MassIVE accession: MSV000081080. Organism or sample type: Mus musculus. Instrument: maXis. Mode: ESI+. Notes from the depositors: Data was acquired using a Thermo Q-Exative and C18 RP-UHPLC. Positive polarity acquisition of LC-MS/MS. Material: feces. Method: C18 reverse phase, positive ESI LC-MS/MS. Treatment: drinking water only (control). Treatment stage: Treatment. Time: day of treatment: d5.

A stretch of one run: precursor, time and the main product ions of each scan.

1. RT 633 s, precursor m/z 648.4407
108.085 2
175.133 2
313.195 2
371.242 2
380.250 2
389.251 5
409.262 2
409.766 2
447.293 3
467.308 2
467.811 2
468.313 2
496.325 2
496.833 2
563.379 2
603.405 2
621.413 2
645.421 3
645.668 4
645.926 3
646.173 2
648.440 100

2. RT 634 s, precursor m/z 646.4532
186.125 48
313.197 47
331.204 35
371.245 50
380.744 37
389.246 73
409.265 50
429.281 35
438.287 50
447.295 77
467.306 56
467.808 50
496.327 42
505.335 100
563.372 62
564.379 34
621.412 44
622.418 38

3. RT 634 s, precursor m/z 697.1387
117.091 2
190.901 6
366.230 3
380.244 4
419.259 9
453.296 3
454.297 3
477.307 3
511.333 3
525.347 2
525.840 2
540.864 4
648.099 3
648.206 2
648.441 4
648.773 5
649.112 2
649.437 2
656.683 3
677.794 4
678.700 3
697.139 100

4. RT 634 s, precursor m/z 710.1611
117.094 62
191.135 57
330.193 56
380.246 79
388.236 65
389.249 92
405.248 60
417.260 82
417.755 75
424.277 79
446.284 100
447.296 58
467.308 75
475.303 64
504.831 50
505.328 56
533.348 51
533.847 58
562.372 63
563.377 56
662.773 55
679.460 53

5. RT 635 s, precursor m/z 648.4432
117.091 1
175.133 1
313.199 2
371.245 2
380.246 3
389.249 2
409.266 2
409.773 1
429.283 2
438.287 3
447.293 2
448.295 1
467.310 2
496.831 1
505.337 1
525.347 1
563.378 2
621.423 2
645.676 5
645.935 2
646.181 2
648.442 100

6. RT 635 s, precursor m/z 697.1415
175.134 3
233.176 2
366.228 4
395.257 3
409.264 3
419.254 3
424.272 2
438.290 2
447.297 4
453.291 2
453.783 2
467.318 2
511.832 3
554.365 2
612.424 2
648.108 4
648.435 3
651.429 2
656.944 2
667.451 2
679.461 2
697.141 100

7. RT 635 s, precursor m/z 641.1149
117.091 82
322.204 40
331.209 63
342.224 35
380.250 77
389.252 95
408.254 38
409.270 91
438.290 100
438.798 61
447.292 61
448.295 71
467.307 96
487.319 49
496.329 59
496.831 44
504.316 35
505.335 85
526.348 44
554.373 57
621.414 47
639.410 39

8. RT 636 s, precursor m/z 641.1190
175.136 32
313.203 28
322.210 36
342.217 29
351.227 27
371.241 27
380.248 49
380.755 26
389.258 74
390.253 25
409.273 73
409.767 33
429.276 25
438.293 58
438.793 60
447.298 37
467.313 100
496.340 51
496.840 26
505.335 44
525.358 47
612.424 25

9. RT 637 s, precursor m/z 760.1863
157.118 5
175.133 5
197.114 5
244.172 6
343.716 6
388.246 6
432.301 5
439.291 6
446.792 5
447.292 5
482.310 5
489.306 4
561.038 6
562.365 6
563.370 5
569.883 5
637.426 5
711.480 8
711.826 14
712.168 11
743.169 5
760.185 100

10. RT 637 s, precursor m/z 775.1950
151.083 4
165.110 5
194.105 4
200.786 4
220.148 4
280.170 4
363.205 4
374.237 5
447.289 5
460.309 5
461.319 4
496.334 6
541.344 4
541.863 5
563.386 6
605.914 6
628.409 5
650.608 4
686.447 6
730.815 4
769.647 5
775.192 100

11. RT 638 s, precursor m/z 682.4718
108.090 3
117.096 3
133.088 3
157.127 4
277.201 3
317.194 3
333.214 3
335.217 4
375.239 3
400.270 3
409.272 4
433.282 3
447.296 5
460.304 5
491.325 4
505.344 3
518.914 3
562.370 3
621.421 3
661.467 3
680.460 3
682.471 100

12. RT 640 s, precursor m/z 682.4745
87.045 4
117.094 3
176.041 2
313.203 2
331.205 2
372.243 2
380.251 2
389.258 2
409.271 4
409.770 2
431.283 4
431.788 2
467.819 3
489.325 2
489.833 2
491.324 2
496.336 2
546.374 2
564.401 2
679.467 3
680.470 3
682.475 100

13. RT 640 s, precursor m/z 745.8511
133.087 3
175.140 3
333.193 3
352.222 4
380.260 3
424.264 3
463.298 4
468.320 3
475.808 3
649.441 3
682.462 4
693.472 3
695.468 3
696.817 4
697.151 9
697.482 3
697.828 7
698.157 5
701.984 3
726.494 3
743.840 3
745.847 100

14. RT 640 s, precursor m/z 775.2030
99.042 6
284.823 6
401.147 7
422.920 6
512.825 7
541.362 8
612.438 8
621.432 8
628.948 6
682.132 7
692.995 6
696.814 8
706.452 6
710.701 6
723.526 6
726.514 6
730.946 7
731.179 9
731.512 7
735.521 7
745.521 6
775.201 100

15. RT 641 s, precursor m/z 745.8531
100.087 2
117.094 2
175.137 3
275.152 2
380.250 2
389.260 4
410.262 2
424.290 2
431.284 2
438.301 2
446.294 2
449.293 2
468.814 2
475.314 2
482.322 2
496.343 2
526.342 2
682.476 2
696.818 3
697.160 2
703.968 2
745.852 100

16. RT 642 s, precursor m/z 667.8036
117.092 4
331.214 5
342.226 4
371.248 4
380.257 4
380.756 3
389.261 6
390.262 4
409.274 3
409.772 3
437.801 3
438.303 4
447.304 6
467.317 4
496.340 5
505.343 5
525.362 4
554.386 4
564.394 3
621.430 3
634.482 3
667.802 100

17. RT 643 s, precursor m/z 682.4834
99.084 2
175.136 2
371.245 2
373.253 2
380.255 2
402.271 2
408.788 1
409.278 2
433.289 2
447.301 2
460.311 1
467.323 2
505.341 2
518.354 1
547.897 1
549.375 2
563.403 1
577.919 1
607.404 1
665.456 1
679.480 2
682.483 100

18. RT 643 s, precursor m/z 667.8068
108.090 2
117.095 4
157.111 2
331.220 2
351.234 2
380.256 4
380.753 2
389.264 5
400.286 2
409.273 3
429.296 2
438.304 2
438.800 3
447.307 3
467.321 3
496.341 3
505.348 5
525.855 2
563.390 3
621.433 3
648.123 3
667.807 100

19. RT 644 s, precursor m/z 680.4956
117.095 76
233.183 67
364.237 54
371.248 75
373.245 55
373.750 63
402.273 55
409.286 50
431.789 62
447.299 50
460.314 56
467.325 56
489.335 100
496.345 55
518.355 51
518.855 51
563.397 62
608.428 60
621.438 75
639.422 53
665.463 68
680.494 50

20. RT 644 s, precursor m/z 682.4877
117.095 2
179.124 2
373.251 1
380.261 2
389.259 1
402.270 2
409.282 2
431.292 1
433.295 2
438.302 2
447.309 1
460.318 2
460.820 1
489.335 1
496.344 1
505.347 1
549.381 1
607.419 1
621.440 1
679.490 1
680.985 1
682.487 100

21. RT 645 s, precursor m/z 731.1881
186.133 2
215.155 2
258.901 2
277.181 3
359.236 2
366.245 2
389.264 2
417.275 3
437.300 2
438.311 3
447.328 2
476.318 2
504.345 3
511.352 2
511.844 2
563.397 3
667.483 2
679.483 2
682.155 5
682.812 2
683.479 2
731.189 100

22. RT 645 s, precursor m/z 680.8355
117.095 85
344.226 44
351.236 43
375.250 100
380.255 59
393.261 50
409.275 44
409.792 44
431.301 53
433.289 51
438.299 79
438.803 49
447.308 51
467.319 50
491.337 98
496.343 52
505.344 60
518.354 43
554.384 43
564.394 45
607.421 60
665.479 54

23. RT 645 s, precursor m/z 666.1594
158.972 34
233.188 41
255.164 31
331.220 39
371.256 47
380.259 50
380.762 43
389.268 58
390.271 43
409.279 100
438.303 60
445.292 31
447.310 95
467.325 65
496.346 44
496.849 35
505.352 53
506.350 30
525.371 30
563.394 44
621.444 67
622.448 43

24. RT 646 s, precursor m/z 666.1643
117.098 64
158.971 35
175.140 41
186.131 31
313.212 29
331.223 37
371.255 40
380.259 25
389.269 65
409.284 56
410.290 26
438.304 50
438.803 35
447.312 100
448.313 33
467.324 42
467.830 46
496.354 42
505.355 32
554.391 37
563.398 40
621.449 50

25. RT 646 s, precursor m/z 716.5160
117.095 5
351.250 4
380.767 5
395.261 6
419.279 4
424.291 5
453.314 4
453.811 5
467.354 5
467.842 6
477.313 4
482.837 5
511.362 5
547.886 4
563.396 4
564.409 4
651.474 5
667.479 5
667.822 10
668.152 13
668.821 4
716.517 100

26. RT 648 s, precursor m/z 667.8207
117.097 1
157.130 1
186.134 2
331.225 1
351.239 2
380.266 2
389.269 2
409.287 3
438.305 2
447.315 2
448.320 1
467.331 1
467.832 1
495.345 1
496.354 2
496.856 1
505.357 2
525.375 1
554.394 2
563.407 2
621.445 2
667.821 100

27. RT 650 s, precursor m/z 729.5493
133.097 55
215.157 66
252.181 54
255.172 64
359.235 84
387.259 57
388.268 96
409.288 79
417.285 61
446.314 90
447.315 67
448.322 54
460.339 69
463.315 68
475.338 100
504.858 97
505.360 58
540.382 55
621.449 54
667.500 63
682.829 79
726.264 60

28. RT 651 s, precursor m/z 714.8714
366.248 38
389.273 28
395.272 30
419.281 43
438.319 35
447.315 58
453.314 43
453.814 26
467.326 26
482.838 31
496.357 30
511.360 56
540.888 29
563.405 28
621.447 32
663.478 35
667.484 100
667.826 86
668.151 33
668.490 38
709.513 35
712.853 28

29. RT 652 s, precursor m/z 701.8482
166.097 3
226.960 3
321.056 3
359.243 3
379.762 3
389.273 5
402.292 3
431.304 4
431.804 3
438.311 3
451.332 3
460.319 4
467.831 5
518.865 3
547.879 3
563.398 3
607.427 4
623.475 3
661.485 4
682.738 3
700.014 3
701.847 100

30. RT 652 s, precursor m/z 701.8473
87.050 2
117.095 3
233.188 3
313.217 4
342.236 2
344.234 3
373.262 2
375.258 2
380.259 4
389.266 3
402.278 4
429.300 2
431.298 4
460.328 5
489.330 3
525.374 2
547.387 3
549.386 3
563.400 2
621.445 3
622.449 3
701.845 100

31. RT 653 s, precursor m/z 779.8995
107.975 6
151.094 6
243.168 6
315.191 5
447.317 6
490.345 5
497.831 9
506.366 6
519.361 5
549.393 8
583.417 9
606.939 5
607.435 5
701.833 5
702.856 8
716.848 10
717.504 6
725.868 5
730.524 7
730.892 6
731.193 9
779.903 100

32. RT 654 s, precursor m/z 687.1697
87.052 5
159.989 5
190.913 6
197.124 6
409.287 5
438.318 7
447.306 6
458.327 5
467.844 9
496.352 7
555.402 7
621.436 5
621.470 8
622.457 5
667.490 8
667.821 7
668.149 6
668.495 8
670.482 8
683.469 5
685.185 6
687.167 100

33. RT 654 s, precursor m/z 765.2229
117.098 5
158.971 5
252.168 4
381.246 6
431.305 4
437.211 4
439.296 4
439.329 4
468.318 8
482.338 4
492.368 4
496.345 4
526.358 5
667.488 4
701.836 5
716.271 4
716.527 9
716.856 8
717.194 4
750.306 4
752.502 4
765.223 100

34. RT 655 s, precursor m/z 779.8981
157.109 7
159.878 6
180.119 6
192.140 5
221.134 6
233.195 7
273.216 7
403.269 6
432.291 5
438.299 11
461.297 6
490.838 5
493.303 5
563.418 5
621.455 5
644.373 5
668.150 5
669.482 5
696.985 5
702.182 11
716.865 7
779.899 100

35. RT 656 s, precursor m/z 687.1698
99.084 3
342.235 2
380.270 2
380.772 2
389.273 4
409.285 4
409.781 3
438.317 5
438.807 3
447.315 2
467.826 3
496.362 3
505.359 3
525.865 3
582.428 3
621.453 3
667.477 4
667.818 3
668.165 3
679.491 3
685.484 3
687.169 100

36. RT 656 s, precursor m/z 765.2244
115.081 6
117.103 4
179.122 4
195.806 4
229.167 4
229.794 4
359.231 5
393.260 4
438.325 5
439.301 10
449.290 7
487.352 4
496.362 5
497.333 4
540.383 6
555.388 4
584.908 5
667.812 4
710.506 5
716.218 4
762.279 5
765.220 100

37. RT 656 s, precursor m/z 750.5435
223.827 4
303.218 4
373.246 7
438.304 5
448.321 5
463.312 6
496.350 4
496.854 4
561.896 4
562.387 6
604.028 4
620.449 4
695.489 5
701.512 10
701.849 16
702.174 10
702.847 5
707.485 6
708.257 4
731.194 4
748.521 4
750.546 100

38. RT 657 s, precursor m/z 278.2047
91.058 34
103.061 12
105.075 58
115.059 17
117.076 42
118.080 9
129.079 19
155.094 49
178.087 36
179.095 39
190.087 17
191.096 100
192.102 34
193.111 15
203.095 45
204.104 31
205.112 56
217.112 16
218.120 67
233.145 45
234.150 11
278.204 33

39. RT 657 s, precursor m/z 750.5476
115.084 4
179.130 4
328.226 3
347.225 3
351.254 3
395.268 4
405.273 4
417.282 5
431.303 4
438.311 3
446.816 3
467.833 3
504.864 4
670.254 4
687.510 4
701.515 4
701.841 8
702.180 11
702.509 5
714.312 3
744.935 3
750.544 100

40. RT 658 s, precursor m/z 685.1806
117.097 78
186.133 39
380.265 75
409.286 56
438.313 100
438.813 65
447.313 92
466.327 40
467.832 36
496.347 44
505.357 68
525.375 39
545.396 34
554.385 66
563.400 44
621.441 54
632.443 36
679.496 82
680.498 40
682.153 36
682.479 43
682.833 48

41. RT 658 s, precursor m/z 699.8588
117.097 70
186.131 73
331.228 41
344.238 65
351.243 55
380.268 47
389.271 44
402.278 86
409.290 57
438.810 55
447.313 46
525.365 56
582.908 42
607.429 41
621.451 44
665.469 48
679.498 45
696.747 100
696.987 42
697.166 43
697.249 44
697.511 56

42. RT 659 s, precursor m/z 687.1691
117.099 3
175.140 3
186.132 2
273.197 2
313.212 2
351.242 2
380.261 2
380.769 2
389.266 3
409.286 2
410.299 2
438.308 3
447.314 4
467.826 2
496.353 3
505.356 4
525.385 2
554.394 2
563.403 2
679.492 2
685.479 5
687.169 100

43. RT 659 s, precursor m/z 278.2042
91.060 27
105.076 35
106.079 9
115.060 15
117.076 59
129.076 35
155.094 33
178.087 26
179.094 30
191.096 100
192.101 34
202.087 9
203.095 36
204.103 46
205.111 45
206.113 18
217.109 9
218.120 65
219.126 10
233.144 68
234.147 15
278.204 22

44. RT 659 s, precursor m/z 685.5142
115.082 37
215.152 33
342.237 31
351.238 50
380.264 44
389.269 63
400.281 42
409.286 74
409.784 68
438.310 100
438.810 49
447.310 70
467.330 75
467.850 34
496.360 40
496.859 56
505.362 71
525.885 46
563.401 49
621.452 39
622.448 33
679.489 41

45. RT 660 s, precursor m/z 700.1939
115.084 48
157.107 50
158.972 38
373.753 48
389.272 43
402.277 92
402.783 38
431.294 100
433.293 86
447.315 60
460.325 43
461.325 54
488.345 43
489.335 49
518.868 39
525.379 48
547.396 45
549.379 66
576.409 38
680.479 39
696.747 72
697.251 47

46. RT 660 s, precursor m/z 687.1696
117.098 1
313.214 2
331.225 2
380.267 1
389.267 2
409.293 3
429.301 1
438.312 3
438.811 1
447.317 3
466.327 1
467.331 2
496.353 2
496.855 1
505.362 2
525.375 2
561.390 1
563.410 2
621.449 2
679.492 2
685.480 3
687.171 100

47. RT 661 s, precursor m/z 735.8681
163.004 6
230.165 6
329.261 4
371.254 6
380.268 6
395.770 4
424.292 5
438.303 4
438.808 6
467.337 6
511.851 4
535.366 5
569.408 5
686.001 6
686.833 15
687.171 13
687.512 12
687.834 12
688.155 7
716.191 6
733.778 6
735.868 100

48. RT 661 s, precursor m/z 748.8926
87.050 47
117.097 59
221.010 51
313.210 67
330.207 54
359.242 63
373.247 59
417.276 59
429.308 85
446.300 56
447.315 72
475.324 56
475.832 61
505.359 55
525.885 56
533.867 51
582.409 54
591.412 69
701.510 48
701.841 100
702.176 83
702.511 67

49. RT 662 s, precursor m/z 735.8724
133.097 3
157.132 3
158.974 3
186.135 4
233.188 3
322.243 3
331.233 4
366.239 3
373.249 3
379.269 3
424.296 4
460.330 3
540.385 3
621.453 3
686.834 9
687.175 9
687.507 16
687.832 6
688.183 3
720.814 3
733.254 3
735.869 100

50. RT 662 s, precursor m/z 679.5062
117.096 50
157.112 28
186.134 29
233.187 36
342.234 43
371.260 27
380.265 84
389.269 72
390.270 29
400.273 27
409.287 100
409.786 45
438.310 65
438.814 55
447.318 61
467.328 81
467.831 40
487.353 29
496.354 38
496.852 29
554.900 34
583.923 29

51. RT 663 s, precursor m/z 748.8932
117.099 52
173.118 72
217.094 48
313.212 48
329.203 49
331.227 65
351.748 43
359.233 45
387.257 43
389.270 100
438.304 60
438.814 47
477.314 50
496.339 63
504.341 69
504.850 47
533.368 48
686.868 46
701.508 56
701.554 48
701.847 65
702.215 44

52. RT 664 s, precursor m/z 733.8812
117.096 25
157.132 23
158.972 39
186.134 34
313.212 28
322.223 25
366.254 42
395.272 27
409.783 40
438.311 38
482.334 24
482.845 23
496.349 24
569.395 56
679.489 52
686.832 94
687.174 86
687.497 100
687.843 50
688.176 31
688.520 25
709.510 24

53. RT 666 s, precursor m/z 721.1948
108.092 10
157.112 7
157.122 6
166.096 5
373.252 8
402.280 6
431.302 6
433.309 5
435.844 6
455.544 5
460.323 6
475.848 5
489.351 5
489.850 5
563.395 7
576.933 5
577.918 5
621.755 6
641.979 7
702.544 5
718.282 7
721.195 100

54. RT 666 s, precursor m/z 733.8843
117.096 32
351.242 59
361.242 30
409.784 35
424.294 34
453.312 39
467.330 29
489.343 38
491.341 34
496.353 31
511.865 43
525.367 28
535.371 32
540.397 28
540.894 30
627.449 33
686.834 100
687.167 99
687.507 88
687.832 49
709.504 31
730.861 35

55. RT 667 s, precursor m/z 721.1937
99.084 4
175.046 4
175.140 4
315.209 5
317.211 5
373.256 4
389.277 4
402.278 6
409.295 4
433.370 4
468.341 6
496.865 4
503.347 4
505.352 5
554.409 6
555.383 4
605.453 5
607.434 6
664.226 4
689.527 4
701.823 4
721.193 100

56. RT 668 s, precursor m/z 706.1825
233.094 15
235.046 11
342.221 11
380.271 14
380.773 16
389.266 22
429.303 13
436.309 13
447.314 17
452.291 12
467.326 16
467.850 13
496.363 17
525.371 16
562.273 12
621.454 12
679.482 25
686.839 25
687.171 31
687.506 12
687.826 16
706.185 100

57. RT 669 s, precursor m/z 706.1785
115.082 8
117.099 5
342.735 5
351.240 6
380.262 7
409.790 12
424.292 6
438.306 6
447.318 6
467.328 5
505.364 7
525.383 5
554.910 7
614.370 5
663.447 6
674.965 5
679.487 7
680.499 6
686.840 11
687.166 25
704.523 6
706.180 100

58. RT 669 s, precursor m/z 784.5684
157.108 8
158.100 8
216.011 9
373.929 9
382.271 9
409.284 8
460.307 8
468.327 8
504.346 8
525.383 11
533.897 9
547.402 8
584.386 8
584.920 8
656.444 8
687.173 8
698.323 8
721.865 8
735.890 12
736.198 18
736.530 8
784.566 100

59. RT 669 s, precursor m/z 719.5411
99.087 52
117.099 72
175.146 72
186.132 49
318.215 51
389.263 57
409.288 100
431.298 68
434.301 51
447.315 93
460.329 56
460.821 56
467.335 51
489.346 79
491.345 70
496.350 65
503.336 95
545.378 53
665.494 66
666.469 50
679.489 57
680.482 55

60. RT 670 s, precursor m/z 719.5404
99.087 48
108.091 45
315.211 50
371.260 47
389.266 47
402.782 37
409.282 41
431.299 37
438.309 100
467.330 42
489.343 48
496.357 53
505.361 39
518.869 40
525.879 38
547.880 55
550.397 50
554.404 65
576.900 48
621.449 56
679.496 42
700.266 44

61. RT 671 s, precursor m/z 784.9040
231.133 16
233.183 18
303.214 16
389.265 17
391.255 18
410.277 16
424.791 19
467.814 16
525.866 26
549.401 16
584.411 23
584.931 17
585.410 16
670.484 18
706.505 19
720.177 17
721.194 24
736.188 17
746.089 17
760.225 17
770.466 16
784.902 100

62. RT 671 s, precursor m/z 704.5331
158.970 45
175.145 51
186.131 78
233.184 49
291.242 50
313.213 42
331.223 63
380.263 54
409.288 90
409.789 72
438.315 61
438.813 53
447.313 59
467.331 84
467.835 49
496.358 72
505.356 62
679.497 100
700.519 48
700.994 88
701.842 88
702.184 53

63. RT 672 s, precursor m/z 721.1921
157.130 2
266.191 2
351.750 2
380.260 2
380.757 2
402.274 2
402.783 2
409.794 2
431.300 2
438.306 3
447.318 3
460.333 4
460.828 2
488.349 3
489.339 2
525.388 2
546.381 2
549.392 2
554.896 2
607.426 2
706.368 2
721.192 100
